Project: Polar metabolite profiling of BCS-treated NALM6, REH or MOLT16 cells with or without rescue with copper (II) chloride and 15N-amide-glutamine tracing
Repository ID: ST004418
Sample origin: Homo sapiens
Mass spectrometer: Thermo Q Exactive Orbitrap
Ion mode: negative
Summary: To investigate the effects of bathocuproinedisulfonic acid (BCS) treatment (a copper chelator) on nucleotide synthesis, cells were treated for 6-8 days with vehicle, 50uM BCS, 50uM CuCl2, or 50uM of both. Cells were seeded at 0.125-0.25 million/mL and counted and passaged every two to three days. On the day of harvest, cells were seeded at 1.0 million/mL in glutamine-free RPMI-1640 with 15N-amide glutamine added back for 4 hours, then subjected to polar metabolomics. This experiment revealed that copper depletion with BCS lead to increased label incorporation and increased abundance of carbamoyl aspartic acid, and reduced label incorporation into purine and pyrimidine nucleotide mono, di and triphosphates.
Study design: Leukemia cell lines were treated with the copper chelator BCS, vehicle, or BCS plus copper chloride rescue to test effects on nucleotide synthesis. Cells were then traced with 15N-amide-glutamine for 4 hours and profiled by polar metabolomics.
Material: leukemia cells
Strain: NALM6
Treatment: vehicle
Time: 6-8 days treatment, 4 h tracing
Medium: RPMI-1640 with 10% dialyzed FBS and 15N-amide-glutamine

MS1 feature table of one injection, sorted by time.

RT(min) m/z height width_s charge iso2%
5.44 258.058 5.2e5 6 - -
5.44 88.107 2.4e6 17 - -
5.44 151.995 2.2e6 6 - -
5.44 201.998 2.0e6 6 - -
5.44 141.987 1.7e6 6 - -
5.44 302.015 1.3e6 9 - -
5.47 126.988 1.3e6 7 - -
5.47 396.178 1.3e6 12 - -
5.47 260.003 1.3e6 6 - -
5.47 76.748 1.3e6 7 - -
5.49 140.052 2.1e6 10 - -
5.52 139.025 2.6e6 17 - -
5.52 395.995 2.4e6 7 - -
5.52 78.906 2.4e6 22 - -
5.52 260.090 1.2e6 12 - -
5.54 244.008 1.6e6 6 - -
5.54 306.841 1.4e6 3 - -
5.56 307.130 2.5e6 25 - -
5.56 88.107 2.2e6 12 - -
5.56 156.003 2.1e6 6 - -
5.56 260.096 1.7e6 16 - -
5.56 243.991 1.4e6 12 - -
5.56 246.970 1.1e6 6 - -
5.61 200.985 2.6e6 9 - -
5.61 229.975 2.4e6 15 - -
5.61 310.978 2.3e6 6 - -
5.61 227.011 1.8e6 9 - -
5.64 305.979 2.0e6 18 - -
5.64 247.978 1.5e6 10 - -
5.69 76.748 1.3e6 7 - -
5.69 260.092 1.3e6 7 - -
5.69 307.125 1.2e6 6 - -
5.71 257.952 2.2e6 3 - -
5.71 155.978 2.1e6 10 - -
5.71 243.991 1.6e6 4 - -
5.71 394.916 1.5e6 4 - -
5.71 230.996 1.4e6 5 - -
5.73 306.844 1.8e6 7 - -
5.73 178.988 1.7e6 6 - -
5.73 244.008 1.1e6 4 - -
